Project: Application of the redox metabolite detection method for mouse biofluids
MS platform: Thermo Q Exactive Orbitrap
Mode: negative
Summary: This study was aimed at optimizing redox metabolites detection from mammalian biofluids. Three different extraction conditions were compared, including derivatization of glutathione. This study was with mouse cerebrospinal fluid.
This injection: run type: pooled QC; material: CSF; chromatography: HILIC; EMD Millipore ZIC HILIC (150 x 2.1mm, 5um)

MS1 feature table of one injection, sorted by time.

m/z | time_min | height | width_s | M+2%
294.135 | 6.24 | 2.0e4 | 9 | -
221.155 | 6.24 | 1.9e4 | 6 | -
206.163 | 6.24 | 1.8e4 | 11 | -
426.937 | 6.25 | 2.1e5 | 4 | 14
520.963 | 6.25 | 1.5e5 | 4 | -
364.991 | 6.25 | 9.5e4 | 5 | -
260.993 | 6.25 | 8.7e4 | 4 | -
228.993 | 6.25 | 7.1e4 | 30 | -
275.013 | 6.25 | 4.2e4 | 5 | -
276.987 | 6.25 | 4.0e4 | 3 | -
401.058 | 6.25 | 3.3e4 | 14 | -
383.024 | 6.25 | 3.0e4 | 10 | -
456.940 | 6.25 | 1.9e4 | 5 | -
379.052 | 6.26 | 1.7e5 | 17 | -
83.014 | 6.26 | 1.7e5 | 32 | -
317.019 | 6.26 | 1.5e5 | 14 | -
383.047 | 6.26 | 1.3e5 | 36 | -
152.981 | 6.26 | 6.4e4 | 100 | -
364.053 | 6.26 | 6.2e4 | 23 | -
303.975 | 6.26 | 6.0e4 | 3 | -
273.976 | 6.26 | 5.9e4 | 5 | -
593.960 | 6.26 | 3.7e4 | 15 | -
88.988 | 6.26 | 3.7e4 | 11 | -
118.015 | 6.26 | 3.5e4 | 26 | -
88.040 | 6.26 | 3.2e4 | 27 | -
457.175 | 6.26 | 3.0e4 | 21 | -
517.211 | 6.26 | 2.6e4 | 23 | -
321.047 | 6.26 | 2.6e4 | 21 | -
131.071 | 6.26 | 2.3e4 | 26 | -
256.991 | 6.26 | 2.2e4 | 8 | -
320.990 | 6.26 | 2.2e4 | 6 | -
112.004 | 6.26 | 2.1e4 | 6 | -
283.256 | 6.26 | 2.1e4 | 9 | -
78.967 | 6.26 | 1.9e4 | 6 | -
222.982 | 6.26 | 1.9e4 | 5 | -
339.034 | 6.26 | 1.9e4 | 11 | -
96.977 | 6.29 | 1.3e5 | 15 | -
186.017 | 6.29 | 8.9e4 | 20 | -
119.035 | 6.29 | 8.8e4 | 21 | -
94.993 | 6.29 | 3.5e4 | 32 | -
106.981 | 6.29 | 3.2e4 | 12 | -
133.014 | 6.29 | 3.2e4 | 41 | -
166.051 | 6.29 | 2.4e4 | 11 | -
100.040 | 6.29 | 2.1e4 | 8 | -
125.991 | 6.29 | 2.0e4 | 12 | -
192.973 | 6.29 | 1.8e4 | 6 | -
296.476 | 6.29 | 1.8e4 | 3 | -
277.000 | 6.31 | 2.0e4 | 15 | -
391.034 | 6.34 | 1.4e5 | 3 | -
531.943 | 6.34 | 1.1e5 | 3 | -
193.008 | 6.34 | 4.9e4 | 6 | -
146.046 | 6.34 | 4.8e4 | 18 | -
148.986 | 6.34 | 4.5e4 | 15 | -
86.000 | 6.34 | 4.4e4 | 12 | -
156.002 | 6.34 | 4.3e4 | 17 | -
142.015 | 6.34 | 4.2e4 | 23 | -
96.985 | 6.34 | 4.2e4 | 86 | -
91.040 | 6.34 | 2.8e4 | 41 | -
178.096 | 6.34 | 2.8e4 | 27 | -
456.940 | 6.34 | 2.4e4 | 5 | -
96.009 | 6.34 | 2.4e4 | 17 | -
380.056 | 6.34 | 2.3e4 | 15 | -
390.049 | 6.34 | 2.2e4 | 5 | -
149.061 | 6.34 | 2.2e4 | 8 | -
164.057 | 6.34 | 2.1e4 | 8 | -
410.960 | 6.34 | 1.8e4 | 3 | -
520.963 | 6.36 | 2.4e5 | 3 | -
260.993 | 6.36 | 2.2e5 | 3 | -
416.947 | 6.36 | 1.8e5 | 5 | -
273.976 | 6.36 | 1.5e5 | 3 | -
275.979 | 6.36 | 1.4e5 | 3 | -
303.975 | 6.36 | 1.3e5 | 3 | -
362.994 | 6.36 | 1.0e5 | 5 | -
321.985 | 6.36 | 9.9e4 | 5 | -
275.013 | 6.36 | 8.7e4 | 3 | -
274.000 | 6.36 | 7.0e4 | 3 | -
261.980 | 6.36 | 7.0e4 | 3 | -
228.013 | 6.36 | 6.5e4 | 5 | -
409.043 | 6.36 | 5.3e4 | 3 | -
343.968 | 6.36 | 4.4e4 | 3 | -
110.991 | 6.36 | 2.6e5 | 6 | -
122.991 | 6.36 | 1.9e5 | 6 | -
178.992 | 6.36 | 1.8e5 | 6 | -
184.961 | 6.36 | 1.1e5 | 6 | -
148.994 | 6.36 | 8.7e4 | 8 | -
155.993 | 6.36 | 8.3e4 | 6 | -
232.974 | 6.36 | 6.7e4 | 5 | -
586.994 | 6.36 | 6.3e4 | 4 | -
145.123 | 6.36 | 4.5e4 | 48 | -
107.991 | 6.36 | 4.4e4 | 6 | -
230.982 | 6.36 | 3.1e4 | 3 | -
141.019 | 6.36 | 2.3e4 | 8 | -
163.077 | 6.36 | 2.2e4 | 11 | -
274.481 | 6.36 | 2.1e4 | 6 | -
372.957 | 6.36 | 1.9e4 | 4 | -
172.025 | 6.39 | 1.9e5 | 18 | -
169.123 | 6.39 | 3.7e4 | 146 | -
166.996 | 6.39 | 3.5e4 | 9 | -
255.019 | 6.39 | 3.5e4 | 4 | -
299.044 | 6.39 | 2.6e4 | 35 | -
288.917 | 6.39 | 2.3e4 | 10 | -
211.145 | 6.39 | 1.9e4 | 8 | -
252.073 | 6.39 | 1.9e4 | 5 | -
518.964 | 6.39 | 1.8e4 | 9 | -
126.092 | 6.39 | 1.8e4 | 12 | -
189.041 | 6.41 | 3.4e4 | 17 | -
193.024 | 6.41 | 2.7e4 | 33 | -
151.001 | 6.44 | 2.4e4 | 18 | -
239.129 | 6.44 | 1.8e4 | 3 | -
122.991 | 6.49 | 2.5e5 | 8 | -
275.979 | 6.49 | 2.4e5 | 4 | -
273.976 | 6.49 | 2.3e5 | 4 | -
274.000 | 6.49 | 1.7e5 | 5 | -
321.985 | 6.49 | 1.6e5 | 6 | -
178.992 | 6.49 | 1.5e5 | 12 | -
96.977 | 6.49 | 1.5e5 | 6 | -
586.993 | 6.49 | 1.4e5 | 6 | -
531.943 | 6.49 | 1.2e5 | 6 | -
520.963 | 6.49 | 1.2e5 | 5 | -
232.974 | 6.49 | 7.1e4 | 6 | -
107.991 | 6.49 | 7.0e4 | 6 | -
193.008 | 6.49 | 6.2e4 | 12 | -
227.005 | 6.49 | 6.0e4 | 6 | -
242.982 | 6.49 | 5.4e4 | 6 | -
102.056 | 6.49 | 5.2e4 | 51 | -
165.997 | 6.49 | 5.1e4 | 14 | -
169.087 | 6.49 | 4.3e4 | 39 | -
286.919 | 6.49 | 4.3e4 | 3 | -
277.144 | 6.49 | 3.9e4 | 3 | -
233.982 | 6.49 | 3.8e4 | 6 | -
99.045 | 6.49 | 3.8e4 | 169 | -
88.040 | 6.49 | 3.4e4 | 9 | -
123.902 | 6.49 | 3.4e4 | 6 | -
481.973 | 6.49 | 3.3e4 | 2 | -
292.965 | 6.49 | 3.2e4 | 5 | -
381.970 | 6.49 | 3.1e4 | 6 | -
137.941 | 6.49 | 3.1e4 | 84 | -
196.011 | 6.49 | 3.0e4 | 21 | -
269.212 | 6.49 | 2.9e4 | 5 | -
372.957 | 6.49 | 2.7e4 | 9 | -
216.015 | 6.49 | 2.5e4 | 8 | -
121.041 | 6.49 | 2.4e4 | 9 | -
390.038 | 6.49 | 2.4e4 | 4 | -
348.979 | 6.49 | 2.2e4 | 9 | -
236.174 | 6.49 | 2.0e4 | 6 | -
390.982 | 6.49 | 2.0e4 | 15 | -
293.143 | 6.49 | 1.9e4 | 7 | -
276.988 | 6.51 | 2.0e5 | 6 | -
303.975 | 6.51 | 1.9e5 | 6 | -
416.947 | 6.51 | 1.9e5 | 5 | -
261.980 | 6.51 | 1.2e5 | 3 | -
275.013 | 6.51 | 1.1e5 | 5 | -
362.994 | 6.51 | 1.1e5 | 5 | -
398.956 | 6.51 | 7.9e4 | 3 | -
277.996 | 6.51 | 6.6e4 | 3 | -
343.967 | 6.51 | 4.3e4 | 6 | -
365.976 | 6.51 | 4.1e4 | 3 | -
321.001 | 6.51 | 2.2e4 | 3 | -
138.020 | 6.51 | 2.6e5 | 14 | -
155.993 | 6.51 | 1.2e5 | 6 | -
90.971 | 6.51 | 8.0e4 | 108 | -
148.994 | 6.51 | 7.8e4 | 12 | -
228.013 | 6.51 | 7.7e4 | 5 | -
123.999 | 6.51 | 6.2e4 | 8 | -
220.147 | 6.51 | 3.8e4 | 6 | -
661.121 | 6.51 | 2.3e4 | 3 | -
89.043 | 6.51 | 2.0e4 | 12 | -
134.047 | 6.54 | 3.5e4 | 32 | -
169.098 | 6.54 | 3.1e4 | 74 | -
367.358 | 6.54 | 3.0e4 | 5 | -
241.145 | 6.54 | 2.8e4 | 6 | -
159.066 | 6.54 | 2.7e4 | 56 | -
143.035 | 6.54 | 2.5e4 | 18 | -
127.040 | 6.54 | 2.2e4 | 11 | -
227.129 | 6.56 | 1.9e4 | 9 | -
93.019 | 6.56 | 4.3e4 | 15 | -
118.015 | 6.56 | 2.5e4 | 12 | -
131.024 | 6.56 | 2.5e4 | 9 | -
123.009 | 6.56 | 2.4e4 | 6 | -
138.056 | 6.56 | 2.0e4 | 32 | -
221.067 | 6.58 | 6.7e4 | 16 | -
303.975 | 6.59 | 1.1e5 | 5 | -
275.979 | 6.59 | 1.0e5 | 5 | -
124.991 | 6.59 | 7.9e4 | 6 | -
231.983 | 6.59 | 4.5e4 | 6 | -
213.150 | 6.59 | 2.2e4 | 30 | -
343.028 | 6.59 | 2.0e4 | 6 | -
100.986 | 6.61 | 2.6e5 | 179 | -
260.993 | 6.61 | 1.9e5 | 5 | -
416.947 | 6.61 | 1.8e5 | 5 | -
273.976 | 6.61 | 9.7e4 | 5 | -
249.150 | 6.61 | 7.7e4 | 185 | -
152.035 | 6.61 | 5.0e4 | 268 | -
456.940 | 6.61 | 3.6e4 | 7 | -
335.017 | 6.61 | 3.4e4 | 6 | -
191.039 | 6.61 | 3.2e4 | 14 | -
293.997 | 6.61 | 3.1e4 | 11 | -
252.994 | 6.61 | 3.1e4 | 27 | -
133.066 | 6.61 | 3.0e4 | 87 | -
125.097 | 6.61 | 3.0e4 | 11 | -
200.019 | 6.61 | 2.8e4 | 9 | -
207.012 | 6.61 | 2.3e4 | 6 | -
112.012 | 6.61 | 2.3e4 | 33 | -
146.046 | 6.61 | 2.2e4 | 6 | -
532.945 | 6.61 | 2.1e4 | 9 | -
213.143 | 6.61 | 2.1e4 | 29 | -
401.058 | 6.61 | 2.0e4 | 12 | -
152.044 | 6.61 | 1.8e4 | 9 | -
294.994 | 6.64 | 7.9e4 | 24 | -
275.997 | 6.64 | 5.2e4 | 19 | -
193.024 | 6.64 | 3.7e4 | 17 | -
405.029 | 6.64 | 3.1e4 | 9 | -
242.078 | 6.64 | 3.1e4 | 18 | -
278.013 | 6.64 | 2.9e4 | 15 | -
123.056 | 6.64 | 2.6e4 | 35 | -
207.139 | 6.64 | 2.2e4 | 32 | -
251.165 | 6.64 | 2.1e4 | 6 | -
112.040 | 6.64 | 2.0e4 | 15 | -
304.068 | 6.64 | 1.9e4 | 20 | -
382.965 | 6.64 | 1.9e4 | 8 | -
192.103 | 6.64 | 1.8e4 | 17 | -
231.012 | 6.66 | 2.8e4 | 9 | -
123.902 | 6.66 | 2.0e4 | 9 | -
192.023 | 6.69 | 1.5e5 | 51 | -
213.002 | 6.69 | 7.0e4 | 30 | -
322.003 | 6.69 | 5.3e4 | 18 | -
289.029 | 6.69 | 4.7e4 | 21 | -
124.040 | 6.69 | 3.0e4 | 23 | -
151.076 | 6.69 | 2.7e4 | 23 | -
319.987 | 6.69 | 2.2e4 | 14 | -
318.966 | 6.69 | 2.1e4 | 22 | -
268.236 | 6.69 | 2.0e4 | 8 | -
243.032 | 6.69 | 2.0e4 | 5 | -
229.987 | 6.71 | 2.6e5 | 3 | -
138.020 | 6.71 | 1.4e5 | 57 | -
416.948 | 6.71 | 1.2e5 | 3 | -
115.004 | 6.71 | 1.2e5 | 30 | -
260.993 | 6.71 | 1.1e5 | 3 | -
350.976 | 6.71 | 1.1e5 | 3 | -
275.013 | 6.71 | 6.2e4 | 3 | -
362.994 | 6.71 | 5.1e4 | 3 | -
155.993 | 6.71 | 4.8e4 | 5 | -
275.980 | 6.71 | 4.7e4 | 4 | -
303.975 | 6.71 | 4.0e4 | 5 | -
531.944 | 6.71 | 3.8e4 | 3 | -
116.035 | 6.71 | 3.3e4 | 60 | -
94.984 | 6.71 | 3.1e4 | 11 | -
366.987 | 6.71 | 3.0e4 | 3 | -
134.047 | 6.71 | 2.9e4 | 6 | -
335.017 | 6.71 | 2.9e4 | 5 | -
187.061 | 6.71 | 2.6e4 | 50 | -
211.134 | 6.71 | 2.5e4 | 15 | -
333.019 | 6.74 | 1.0e5 | 21 | -
243.062 | 6.74 | 7.9e4 | 18 | -
151.026 | 6.74 | 4.4e4 | 20 | -
228.997 | 6.74 | 3.8e4 | 11 | -
234.158 | 6.74 | 3.3e4 | 6 | -
145.087 | 6.74 | 2.5e4 | 20 | -
167.038 | 6.74 | 2.4e4 | 60 | -
372.066 | 6.74 | 2.1e4 | 12 | -
173.046 | 6.74 | 1.9e4 | 6 | -
431.095 | 6.76 | 1.8e4 | 14 | -
123.045 | 6.76 | 1.8e4 | 20 | -
242.028 | 6.79 | 1.2e5 | 20 | -
111.045 | 6.79 | 2.6e4 | 38 | -
262.907 | 6.79 | 2.2e4 | 3 | -
77.970 | 6.79 | 2.2e4 | 91 | -
334.022 | 6.79 | 2.1e4 | 8 | -
94.038 | 6.79 | 1.9e4 | 26 | -
280.207 | 6.79 | 1.9e4 | 17 | -
350.975 | 6.81 | 2.3e5 | 3 | -
416.947 | 6.81 | 1.9e5 | 3 | -
391.034 | 6.81 | 1.6e5 | 3 | -
273.976 | 6.81 | 1.5e5 | 3 | -
276.987 | 6.81 | 1.2e5 | 3 | -
362.993 | 6.81 | 1.0e5 | 3 | -
275.013 | 6.81 | 9.8e4 | 3 | -
586.993 | 6.81 | 7.1e4 | 3 | -
277.996 | 6.81 | 4.9e4 | 5 | -
343.967 | 6.81 | 3.7e4 | 3 | -
460.903 | 6.81 | 3.1e4 | 5 | -
790.942 | 6.81 | 2.4e5 | 6 | -
138.986 | 6.81 | 2.4e5 | 6 | -
364.991 | 6.81 | 1.9e5 | 3 | -
96.977 | 6.81 | 1.2e5 | 9 | -
134.047 | 6.81 | 2.8e4 | 6 | -
192.973 | 6.81 | 2.8e4 | 71 | -
223.134 | 6.81 | 2.7e4 | 14 | -
125.061 | 6.81 | 2.6e4 | 18 | -
126.020 | 6.81 | 2.5e4 | 32 | -
415.009 | 6.81 | 2.2e4 | 5 | -
335.017 | 6.81 | 2.2e4 | 6 | -
80.012 | 6.81 | 2.0e4 | 18 | -
240.059 | 6.81 | 1.8e4 | 5 | -
456.940 | 6.83 | 2.8e4 | 5 | -
215.067 | 6.86 | 3.9e4 | 15 | -
258.945 | 6.89 | 2.2e4 | 18 | -
426.937 | 6.91 | 1.1e5 | 4 | -
364.991 | 6.91 | 7.4e4 | 4 | -
458.903 | 6.91 | 3.8e4 | 6 | -
308.981 | 6.91 | 3.7e4 | 3 | -
152.996 | 6.91 | 2.8e4 | 14 | -
114.936 | 6.91 | 2.4e4 | 42 | -
197.155 | 6.91 | 2.0e4 | 24 | -
428.933 | 6.91 | 1.8e4 | 3 | -
416.947 | 6.93 | 4.6e4 | 5 | -
187.098 | 6.94 | 4.9e4 | 50 | -
134.047 | 6.94 | 2.4e4 | 8 | -
265.164 | 6.94 | 2.3e4 | 8 | -
134.973 | 6.94 | 2.1e4 | 38 | -
223.076 | 6.94 | 2.0e4 | 3 | -
207.012 | 6.94 | 1.9e4 | 8 | -
103.040 | 6.96 | 3.1e4 | 139 | -
86.025 | 6.96 | 2.6e4 | 12 | -
153.092 | 6.99 | 2.6e4 | 60 | -
273.073 | 6.99 | 2.1e4 | 10 | -
105.019 | 7.01 | 2.1e5 | 11 | -
212.075 | 7.01 | 1.8e4 | 30 | -
111.009 | 7.04 | 2.6e5 | 6 | -
295.885 | 7.04 | 3.4e4 | 34 | -
227.129 | 7.04 | 2.1e4 | 6 | -
166.957 | 7.04 | 1.8e4 | 21 | -
153.031 | 7.04 | 1.8e4 | 15 | -
416.947 | 7.06 | 7.1e4 | 5 | -
297.883 | 7.06 | 2.5e4 | 7 | -
426.938 | 7.06 | 1.8e5 | 3 | -
364.991 | 7.06 | 1.4e5 | 3 | -
138.986 | 7.06 | 1.2e5 | 6 | -
122.086 | 7.06 | 8.7e4 | 20 | -
229.987 | 7.06 | 8.5e4 | 3 | -
206.950 | 7.06 | 8.0e4 | 71 | -
140.978 | 7.06 | 7.5e4 | 71 | -
260.993 | 7.06 | 5.1e4 | 5 | -
275.013 | 7.06 | 3.8e4 | 3 | -
350.975 | 7.06 | 3.6e4 | 5 | -
123.902 | 7.06 | 2.9e4 | 20 | -
155.993 | 7.06 | 2.6e4 | 5 | -
456.940 | 7.06 | 2.6e4 | 5 | -
415.009 | 7.06 | 2.5e4 | 3 | -
249.171 | 7.06 | 2.5e4 | 14 | -
141.056 | 7.06 | 2.4e4 | 32 | -
94.984 | 7.06 | 2.4e4 | 12 | -
130.087 | 7.06 | 2.4e4 | 38 | -
123.056 | 7.06 | 2.3e4 | 8 | -
196.011 | 7.06 | 2.0e4 | 21 | -
360.889 | 7.06 | 1.8e4 | 25 | -
96.977 | 7.09 | 1.2e5 | 12 | -
116.072 | 7.09 | 5.1e4 | 20 | -
228.993 | 7.09 | 4.2e4 | 5 | -
184.968 | 7.09 | 2.9e4 | 56 | -
134.047 | 7.09 | 2.8e4 | 12 | -
96.009 | 7.09 | 2.6e4 | 72 | -
149.061 | 7.09 | 2.5e4 | 45 | -
173.118 | 7.09 | 2.3e4 | 32 | -
336.899 | 7.09 | 2.0e4 | 12 | -
136.040 | 7.11 | 4.1e4 | 47 | -
201.113 | 7.11 | 1.9e4 | 9 | -
162.960 | 7.14 | 6.9e4 | 68 | -
294.904 | 7.14 | 3.6e4 | 43 | -
244.906 | 7.14 | 2.8e4 | 30 | -
159.030 | 7.14 | 2.5e4 | 6 | -
163.077 | 7.14 | 2.4e4 | 66 | -
157.051 | 7.14 | 2.3e4 | 42 | -
166.023 | 7.14 | 1.8e4 | 23 | -
198.954 | 7.16 | 4.9e4 | 97 | -
183.103 | 7.16 | 4.0e4 | 60 | -
364.991 | 7.18 | 5.3e4 | 5 | -
261.062 | 7.18 | 3.1e4 | 20 | -
188.939 | 7.19 | 1.1e5 | 65 | -
122.968 | 7.19 | 8.9e4 | 81 | -
298.914 | 7.19 | 3.8e4 | 23 | -
137.024 | 7.19 | 3.1e4 | 146 | -
144.976 | 7.19 | 2.9e4 | 57 | -
86.000 | 7.19 | 2.4e4 | 6 | -
327.180 | 7.19 | 2.3e4 | 4 | -
305.032 | 7.19 | 2.2e4 | 18 | -
235.134 | 7.19 | 2.0e4 | 3 | -
217.035 | 7.19 | 1.9e4 | 23 | -
283.256 | 7.19 | 1.8e4 | 33 | -
204.913 | 7.22 | 4.5e4 | 63 | -
127.999 | 7.22 | 3.4e4 | 54 | -
334.896 | 7.22 | 2.9e4 | 35 | -
220.936 | 7.22 | 2.7e4 | 11 | -
170.010 | 7.22 | 2.2e4 | 21 | -
207.139 | 7.22 | 2.1e4 | 18 | -
280.903 | 7.22 | 2.0e4 | 8 | -
223.077 | 7.22 | 2.0e4 | 11 | -
143.035 | 7.22 | 2.0e4 | 20 | -
145.014 | 7.24 | 1.3e5 | 8 | -
228.932 | 7.24 | 1.3e5 | 39 | -
96.977 | 7.24 | 1.1e5 | 9 | -
211.134 | 7.24 | 2.4e4 | 21 | -
194.940 | 7.24 | 2.4e4 | 14 | -
74.994 | 7.24 | 2.2e4 | 23 | -
276.932 | 7.29 | 3.4e4 | 12 | -
112.040 | 7.29 | 2.2e4 | 18 | -
123.056 | 7.29 | 1.8e4 | 8 | -
426.937 | 7.31 | 5.3e4 | 4 | -
364.991 | 7.31 | 4.2e4 | 10 | -
396.971 | 7.31 | 3.6e4 | 6 | -
